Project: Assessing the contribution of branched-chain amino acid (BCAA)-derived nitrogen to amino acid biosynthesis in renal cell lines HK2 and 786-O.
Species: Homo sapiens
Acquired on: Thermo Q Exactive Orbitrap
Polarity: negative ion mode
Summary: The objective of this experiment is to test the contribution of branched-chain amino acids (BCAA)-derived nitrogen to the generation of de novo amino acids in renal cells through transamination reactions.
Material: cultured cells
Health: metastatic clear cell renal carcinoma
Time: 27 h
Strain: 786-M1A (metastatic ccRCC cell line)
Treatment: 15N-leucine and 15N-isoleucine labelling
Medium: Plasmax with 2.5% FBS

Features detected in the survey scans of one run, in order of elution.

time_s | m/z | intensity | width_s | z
773 | 576.803 | 8.2e4 | 53 | -
773 | 219.163 | 7.8e4 | 15 | -
773 | 691.777 | 5.9e4 | 9 | -
773 | 472.809 | 5.5e4 | 9 | -
773 | 96.984 | 5.1e4 | 9 | -
775 | 125.900 | 1.9e5 | 11 | -
775 | 129.055 | 1.8e5 | 120 | -
775 | 554.822 | 1.5e5 | 33 | -
775 | 185.081 | 1.0e5 | 173 | -
775 | 140.966 | 4.9e4 | 14 | -
776 | 239.059 | 1.1e5 | 295 | -
776 | 574.795 | 6.0e4 | 16 | -
776 | 474.811 | 4.9e4 | 6 | -
777 | 94.993 | 8.8e4 | 16 | -
777 | 254.875 | 8.3e4 | 110 | -
777 | 674.779 | 7.0e4 | 19 | -
777 | 183.082 | 4.9e4 | 15 | -
778 | 456.846 | 1.1e5 | 25 | -
778 | 176.889 | 1.1e5 | 53 | -
778 | 570.786 | 6.7e4 | 19 | -
778 | 102.019 | 4.8e4 | 19 | -
780 | 354.838 | 3.8e5 | 35 | -
780 | 289.067 | 1.2e5 | 10 | -
780 | 403.990 | 8.8e4 | 16 | -
780 | 199.133 | 5.6e4 | 8 | -
780 | 179.019 | 5.5e4 | 21 | -
781 | 129.092 | 5.6e5 | 18 | -
781 | 402.994 | 4.0e5 | 21 | -
781 | 88.988 | 4.0e5 | 9 | -
781 | 125.900 | 2.3e5 | 14 | -
781 | 158.943 | 2.2e5 | 188 | -
781 | 196.866 | 1.5e5 | 24 | -
781 | 186.964 | 1.3e5 | 19 | -
781 | 414.804 | 7.7e4 | 16 | -
781 | 338.065 | 6.7e4 | 8 | -
781 | 139.023 | 6.7e4 | 21 | -
782 | 282.962 | 4.1e5 | 20 | -
782 | 114.936 | 8.5e4 | 31 | -
782 | 236.023 | 7.0e4 | 9 | -
783 | 211.133 | 7.5e4 | 26 | -
785 | 154.965 | 7.8e5 | 53 | -
785 | 371.537 | 6.4e5 | 10 | 2
785 | 744.083 | 3.1e5 | 11 | 1
785 | 284.910 | 2.2e5 | 19 | 1
785 | 200.985 | 1.2e5 | 54 | -
785 | 153.071 | 9.3e4 | 77 | -
785 | 227.201 | 7.5e4 | 62 | -
785 | 75.008 | 7.5e4 | 24 | -
785 | 334.838 | 6.7e4 | 25 | -
785 | 121.066 | 5.3e4 | 25 | -
785 | 100.004 | 4.9e4 | 14 | -
786 | 85.029 | 3.1e5 | 47 | -
786 | 480.981 | 1.0e5 | 19 | -
786 | 355.838 | 7.0e4 | 16 | -
786 | 275.088 | 6.9e4 | 8 | -
786 | 293.533 | 5.4e4 | 6 | -
786 | 370.978 | 5.3e4 | 10 | -
786 | 108.021 | 4.9e4 | 8 | -
787 | 196.885 | 2.5e5 | 18 | -
787 | 219.164 | 9.6e4 | 260 | -
787 | 207.014 | 5.8e4 | 6 | -
787 | 120.045 | 5.5e4 | 13 | -
787 | 342.928 | 5.2e4 | 13 | -
788 | 166.974 | 8.6e5 | 4 | -
788 | 282.952 | 5.7e5 | 11 | -
788 | 194.927 | 3.6e5 | 8 | -
788 | 254.903 | 2.4e5 | 10 | -
788 | 588.074 | 1.8e5 | 11 | -
788 | 209.030 | 1.8e5 | 34 | -
788 | 94.993 | 1.4e5 | 11 | -
788 | 142.050 | 8.8e4 | 288 | -
788 | 214.070 | 5.2e4 | 16 | -
790 | 103.999 | 6.0e5 | 87 | -
790 | 272.914 | 9.6e4 | 13 | -
790 | 252.914 | 8.9e4 | 13 | -
790 | 158.009 | 7.0e4 | 25 | -
790 | 157.050 | 5.6e4 | 25 | -
790 | 160.949 | 5.6e4 | 21 | -
790 | 314.895 | 5.4e4 | 11 | -
790 | 96.951 | 5.1e4 | 9 | -
790 | 330.891 | 5.1e4 | 6 | -
791 | 170.996 | 4.6e5 | 90 | -
791 | 85.029 | 4.2e5 | 6 | -
791 | 367.017 | 3.9e5 | 11 | -
791 | 611.143 | 2.2e5 | 13 | -
791 | 305.068 | 1.6e5 | 10 | 2
791 | 118.942 | 1.4e5 | 20 | -
791 | 135.970 | 1.0e5 | 125 | -
791 | 368.013 | 9.2e4 | 11 | -
791 | 216.919 | 7.6e4 | 14 | -
791 | 196.923 | 5.8e4 | 14 | -
791 | 350.891 | 5.5e4 | 11 | -
791 | 332.880 | 5.1e4 | 8 | -
791 | 244.170 | 5.0e4 | 9 | -
792 | 264.942 | 6.0e5 | 9 | -
792 | 116.928 | 5.9e5 | 21 | -
792 | 266.900 | 4.2e5 | 10 | -
792 | 96.977 | 1.6e5 | 18 | -
792 | 612.142 | 1.5e5 | 14 | 1
792 | 134.894 | 9.9e4 | 5 | -
792 | 276.869 | 8.5e4 | 31 | -
792 | 86.024 | 8.0e4 | 35 | -
792 | 603.964 | 7.9e4 | 24 | 1
792 | 176.926 | 7.1e4 | 9 | -
792 | 296.819 | 6.0e4 | 9 | -
792 | 176.943 | 5.5e4 | 6 | -
794 | 123.902 | 7.8e5 | 96 | -
794 | 105.936 | 6.3e5 | 34 | -
794 | 264.951 | 3.5e5 | 10 | -
794 | 244.952 | 2.8e5 | 11 | -
794 | 174.937 | 2.8e5 | 15 | -
794 | 324.918 | 2.7e5 | 10 | -
794 | 125.900 | 2.4e5 | 9 | -
794 | 334.957 | 1.7e5 | 8 | -
794 | 352.967 | 1.6e5 | 10 | -
794 | 348.902 | 8.4e4 | 16 | -
794 | 261.072 | 8.2e4 | 9 | -
794 | 306.907 | 6.1e4 | 15 | -
794 | 350.900 | 5.8e4 | 25 | -
794 | 384.885 | 5.0e4 | 9 | -
794 | 99.081 | 4.8e4 | 14 | -
794 | 402.895 | 4.8e4 | 5 | -
795 | 103.999 | 5.7e5 | 9 | -
795 | 275.871 | 2.6e5 | 30 | -
795 | 226.941 | 1.1e5 | 13 | -
795 | 392.857 | 8.1e4 | 15 | -
795 | 276.072 | 7.4e4 | 10 | -
795 | 148.964 | 6.9e4 | 9 | -
795 | 254.990 | 6.1e4 | 9 | -
795 | 161.045 | 5.6e4 | 28 | -
795 | 270.925 | 5.3e4 | 16 | -
796 | 129.092 | 4.9e5 | 5 | 1
796 | 263.474 | 2.0e5 | 30 | -
796 | 247.056 | 1.9e5 | 10 | -
796 | 322.929 | 1.6e5 | 14 | -
796 | 545.967 | 7.6e4 | 19 | -
797 | 527.954 | 5.5e5 | 45 | 1
797 | 543.934 | 7.4e4 | 42 | -
797 | 248.053 | 7.1e4 | 9 | -
797 | 264.474 | 5.8e4 | 15 | -
799 | 168.981 | 8.2e4 | 20 | -
799 | 332.890 | 6.2e4 | 15 | -
799 | 309.101 | 6.0e4 | 18 | -
800 | 107.934 | 3.2e5 | 40 | -
800 | 125.900 | 2.5e5 | 9 | -
800 | 274.056 | 1.6e5 | 13 | -
800 | 312.890 | 1.6e5 | 20 | -
800 | 127.897 | 1.2e5 | 84 | -
800 | 96.984 | 7.4e4 | 16 | -
800 | 625.931 | 6.5e4 | 9 | -
801 | 252.924 | 4.2e5 | 29 | -
801 | 88.988 | 4.1e5 | 16 | -
801 | 80.965 | 2.0e5 | 250 | -
801 | 335.101 | 7.3e4 | 23 | -
801 | 140.071 | 5.3e4 | 77 | -
801 | 275.053 | 4.8e4 | 9 | -
802 | 352.849 | 3.9e5 | 31 | 1
802 | 402.010 | 1.3e5 | 31 | -
804 | 116.928 | 6.5e5 | 11 | -
804 | 76.970 | 1.8e5 | 57 | -
804 | 228.920 | 1.3e5 | 19 | -
804 | 374.833 | 5.4e4 | 29 | -
805 | 103.999 | 5.7e5 | 8 | -
805 | 330.901 | 1.5e5 | 21 | -
805 | 273.001 | 6.0e4 | 10 | -
806 | 125.900 | 2.4e5 | 13 | -
806 | 94.993 | 1.7e5 | 25 | -
806 | 354.061 | 8.7e4 | 8 | -
806 | 430.826 | 7.6e4 | 26 | -
806 | 263.974 | 7.1e4 | 28 | -
806 | 189.040 | 6.7e4 | 18 | -
806 | 187.060 | 5.2e4 | 13 | -
806 | 176.943 | 4.9e4 | 11 | -
807 | 249.170 | 8.8e4 | 288 | -
807 | 348.911 | 6.0e4 | 13 | -
807 | 307.073 | 5.8e4 | 20 | -
807 | 166.022 | 5.5e4 | 67 | -
809 | 85.029 | 2.4e5 | 5 | -
809 | 290.967 | 8.9e4 | 11 | -
810 | 133.014 | 9.1e5 | 8 | -
810 | 103.999 | 5.6e5 | 6 | -
810 | 80.917 | 1.9e5 | 25 | -
810 | 78.919 | 1.7e5 | 15 | -
810 | 625.945 | 7.1e4 | 38 | -
810 | 210.972 | 5.8e4 | 30 | -
810 | 174.954 | 5.4e4 | 10 | -
810 | 195.991 | 5.4e4 | 29 | -
810 | 340.930 | 5.2e4 | 14 | -
811 | 87.008 | 1.8e5 | 5 | -
811 | 290.944 | 6.8e4 | 13 | -
811 | 396.815 | 4.9e4 | 66 | -
812 | 262.056 | 1.1e5 | 11 | -
812 | 191.002 | 6.3e4 | 21 | -
814 | 129.092 | 5.5e5 | 20 | -
814 | 191.012 | 3.3e5 | 24 | -
814 | 294.993 | 1.6e5 | 26 | -
814 | 99.926 | 8.9e4 | 34 | -
814 | 358.868 | 8.3e4 | 80 | -
814 | 372.970 | 5.5e4 | 18 | -
814 | 116.934 | 4.9e4 | 6 | -
815 | 156.942 | 3.0e5 | 52 | -
815 | 604.069 | 2.0e5 | 11 | 1
815 | 205.034 | 1.8e5 | 13 | -
815 | 163.061 | 8.1e4 | 273 | -
815 | 194.900 | 7.7e4 | 10 | -
815 | 184.954 | 6.0e4 | 10 | -
816 | 96.977 | 2.1e5 | 20 | -
816 | 149.060 | 7.2e4 | 73 | -
817 | 103.999 | 5.1e5 | 18 | -
817 | 76.970 | 1.7e5 | 5 | -
817 | 264.160 | 6.3e4 | 8 | -
817 | 478.827 | 6.2e4 | 34 | -
817 | 178.844 | 5.9e4 | 33 | -
819 | 191.010 | 3.4e5 | 23 | -
819 | 112.985 | 8.0e4 | 263 | -
819 | 191.005 | 6.6e4 | 10 | -
819 | 209.009 | 6.5e4 | 21 | -
820 | 95.980 | 2.7e5 | 6 | -
820 | 191.048 | 1.5e5 | 14 | -
820 | 175.024 | 9.1e4 | 26 | -
821 | 190.993 | 1.6e5 | 14 | -
821 | 190.999 | 5.1e4 | 16 | -
822 | 125.900 | 2.0e5 | 11 | -
822 | 188.092 | 6.1e4 | 176 | -
822 | 402.832 | 5.2e4 | 26 | -
824 | 84.009 | 7.0e5 | 124 | -
824 | 172.957 | 6.4e5 | 30 | -
824 | 129.092 | 5.0e5 | 10 | -
824 | 96.960 | 4.4e5 | 10 | -
824 | 95.980 | 2.8e5 | 9 | -
824 | 85.029 | 2.6e5 | 20 | -
824 | 147.029 | 2.6e5 | 49 | -
824 | 304.078 | 1.9e5 | 9 | -
824 | 76.970 | 1.7e5 | 6 | -
824 | 192.919 | 1.5e5 | 206 | -
824 | 305.075 | 9.6e4 | 9 | -
824 | 294.867 | 8.0e4 | 83 | -
825 | 260.892 | 1.3e5 | 126 | -
825 | 99.925 | 1.0e5 | 11 | -
826 | 80.917 | 2.1e5 | 15 | -
826 | 380.850 | 6.9e4 | 43 | -
826 | 154.998 | 5.9e4 | 11 | -
827 | 76.970 | 1.9e5 | 9 | -
827 | 131.035 | 6.8e4 | 71 | -
827 | 174.012 | 4.9e4 | 9 | -
829 | 107.934 | 3.0e5 | 30 | -
829 | 94.993 | 1.9e5 | 15 | -
829 | 135.056 | 4.8e4 | 18 | -
830 | 153.066 | 8.8e5 | 6 | -
830 | 125.900 | 2.2e5 | 9 | -
830 | 78.919 | 2.0e5 | 48 | -
830 | 191.029 | 1.7e5 | 16 | -
830 | 99.008 | 4.8e4 | 21 | -
830 | 189.076 | 4.8e4 | 19 | -
831 | 219.186 | 7.7e4 | 16 | -
832 | 121.029 | 8.3e5 | 160 | -
832 | 78.959 | 7.2e5 | 34 | -
832 | 248.023 | 2.9e5 | 13 | 1
832 | 204.033 | 1.8e5 | 11 | -
832 | 422.087 | 1.3e5 | 10 | -
834 | 483.957 | 2.8e5 | 34 | 1
834 | 80.917 | 1.9e5 | 8 | -
834 | 251.961 | 1.1e5 | 11 | -
834 | 180.841 | 6.7e4 | 35 | -
834 | 159.066 | 6.0e4 | 224 | -
834 | 190.990 | 5.3e4 | 8 | -
835 | 172.957 | 9.2e5 | 11 | -
835 | 133.014 | 7.4e5 | 15 | -
835 | 103.999 | 4.3e5 | 9 | -
835 | 98.024 | 2.6e5 | 13 | -
835 | 94.993 | 2.3e5 | 15 | -
835 | 504.944 | 5.2e4 | 30 | -
835 | 194.895 | 4.9e4 | 23 | -
836 | 174.946 | 5.3e5 | 42 | -
836 | 504.928 | 1.8e5 | 31 | -
838 | 239.139 | 4.0e5 | 255 | -
838 | 76.970 | 2.0e5 | 6 | -
838 | 140.919 | 1.6e5 | 237 | -
839 | 125.900 | 2.1e5 | 11 | -
839 | 442.016 | 1.2e5 | 36 | -
840 | 402.994 | 1.4e5 | 28 | -
840 | 332.859 | 1.4e5 | 34 | -
840 | 238.127 | 1.1e5 | 249 | -
840 | 161.045 | 5.6e4 | 48 | -
840 | 418.797 | 5.6e4 | 20 | -
841 | 252.883 | 2.4e5 | 55 | -
841 | 350.860 | 2.4e5 | 63 | 1
841 | 274.880 | 1.4e5 | 98 | -
841 | 505.927 | 7.1e4 | 26 | -
841 | 96.973 | 5.8e4 | 47 | -
843 | 129.092 | 5.5e5 | 45 | -
843 | 254.881 | 2.7e5 | 49 | -
843 | 143.915 | 2.4e5 | 239 | -
843 | 330.861 | 1.1e5 | 50 | -
843 | 601.008 | 8.4e4 | 10 | 1
843 | 194.896 | 5.5e4 | 21 | -
843 | 113.024 | 5.2e4 | 111 | -
844 | 85.029 | 2.3e5 | 29 | -
844 | 411.089 | 5.3e4 | 23 | -
845 | 96.978 | 1.9e5 | 5 | -
845 | 300.884 | 7.2e4 | 86 | -
845 | 255.881 | 5.2e4 | 21 | -
845 | 314.930 | 4.8e4 | 36 | -
846 | 134.894 | 4.9e5 | 5 | -
846 | 103.999 | 4.8e5 | 8 | -
846 | 313.930 | 2.9e5 | 91 | -
846 | 125.900 | 2.7e5 | 13 | -
846 | 146.045 | 1.7e5 | 14 | -
846 | 208.934 | 8.7e4 | 10 | -
846 | 214.832 | 8.4e4 | 51 | -
848 | 235.953 | 3.5e5 | 128 | -
848 | 80.917 | 2.3e5 | 14 | -
848 | 142.917 | 1.7e5 | 177 | -
848 | 240.143 | 6.9e4 | 183 | -
849 | 270.888 | 9.0e4 | 92 | -
849 | 180.066 | 5.8e4 | 224 | -
850 | 105.936 | 6.6e5 | 74 | -
850 | 107.934 | 3.0e5 | 48 | -
851 | 95.980 | 3.1e5 | 55 | -
851 | 96.978 | 1.9e5 | 5 | -
851 | 194.914 | 5.2e4 | 27 | -
853 | 99.926 | 1.4e5 | 23 | -
854 | 194.898 | 5.8e4 | 14 | -
856 | 219.166 | 9.4e4 | 113 | -
858 | 125.900 | 1.9e5 | 14 | -
858 | 131.082 | 1.4e5 | 17 | -
859 | 157.123 | 9.1e5 | 14 | -
860 | 94.993 | 2.7e5 | 12 | -
862 | 156.066 | 6.0e4 | 179 | -
863 | 98.024 | 2.6e5 | 17 | -
863 | 96.978 | 1.9e5 | 4 | -
864 | 144.975 | 3.7e5 | 8 | -
864 | 316.849 | 6.0e4 | 79 | -
867 | 481.976 | 3.3e5 | 49 | 1
868 | 118.918 | 1.4e5 | 66 | -
871 | 94.993 | 3.0e5 | 8 | -
871 | 96.977 | 2.0e5 | 13 | -
871 | 78.919 | 1.9e5 | 16 | -
872 | 144.975 | 3.8e5 | 6 | -
873 | 76.970 | 2.0e5 | 36 | -
873 | 85.029 | 2.0e5 | 40 | -
875 | 98.024 | 2.4e5 | 18 | -
875 | 251.469 | 5.1e4 | 12 | -
876 | 194.914 | 5.5e4 | 18 | -
877 | 94.993 | 3.3e5 | 6 | -
879 | 209.008 | 1.3e5 | 17 | -
879 | 196.909 | 1.0e5 | 114 | -
879 | 110.024 | 1.0e5 | 32 | -
879 | 173.081 | 4.8e4 | 14 | -
880 | 192.911 | 4.3e5 | 140 | -
880 | 273.882 | 3.1e5 | 119 | 1
880 | 303.047 | 1.7e5 | 12 | -
880 | 126.905 | 9.4e4 | 259 | -
881 | 321.058 | 6.1e5 | 12 | 1
881 | 105.936 | 5.6e5 | 8 | -
881 | 196.903 | 3.3e5 | 134 | -
881 | 338.988 | 2.4e5 | 94 | -
881 | 125.900 | 1.5e5 | 25 | -
881 | 342.043 | 1.5e5 | 11 | -
881 | 240.051 | 1.1e5 | 10 | -
881 | 216.051 | 1.0e5 | 9 | -
881 | 159.527 | 9.8e4 | 9 | -
882 | 94.993 | 3.4e5 | 6 | -
882 | 103.999 | 2.6e5 | 12 | -
884 | 144.975 | 4.2e5 | 10 | -
884 | 115.003 | 1.1e5 | 58 | -
885 | 78.919 | 1.9e5 | 17 | -
885 | 197.902 | 7.2e4 | 83 | -
886 | 170.082 | 6.2e4 | 170 | -
888 | 258.890 | 1.1e5 | 176 | -
889 | 129.092 | 5.1e5 | 34 | -
890 | 280.873 | 9.7e4 | 179 | -
891 | 114.934 | 1.6e5 | 179 | -
891 | 382.821 | 5.4e4 | 21 | -
894 | 121.029 | 7.0e5 | 21 | -
894 | 94.993 | 3.9e5 | 12 | -
894 | 103.999 | 2.3e5 | 5 | -
894 | 78.919 | 1.6e5 | 5 | -
894 | 125.900 | 1.3e5 | 8 | -
894 | 99.926 | 1.3e5 | 19 | -
897 | 144.975 | 4.1e5 | 12 | -
897 | 117.928 | 3.3e5 | 201 | -
897 | 293.175 | 2.5e5 | 304 | -
897 | 146.024 | 1.9e5 | 23 | -
899 | 156.942 | 5.4e5 | 84 | -
900 | 98.024 | 2.7e5 | 43 | -
900 | 88.048 | 9.1e4 | 293 | -
900 | 252.485 | 7.6e4 | 12 | -
902 | 125.900 | 1.8e5 | 22 | -
902 | 96.960 | 1.4e5 | 139 | -
902 | 118.926 | 8.7e4 | 150 | -
902 | 485.198 | 7.9e4 | 14 | 1
902 | 132.923 | 7.7e4 | 216 | -
903 | 157.123 | 9.3e5 | 21 | -
903 | 94.993 | 4.0e5 | 12 | -
904 | 99.926 | 1.4e5 | 9 | -
906 | 121.029 | 7.1e5 | 18 | -
906 | 102.056 | 2.5e5 | 122 | -
906 | 76.970 | 2.3e5 | 78 | -
908 | 146.965 | 5.1e5 | 32 | -
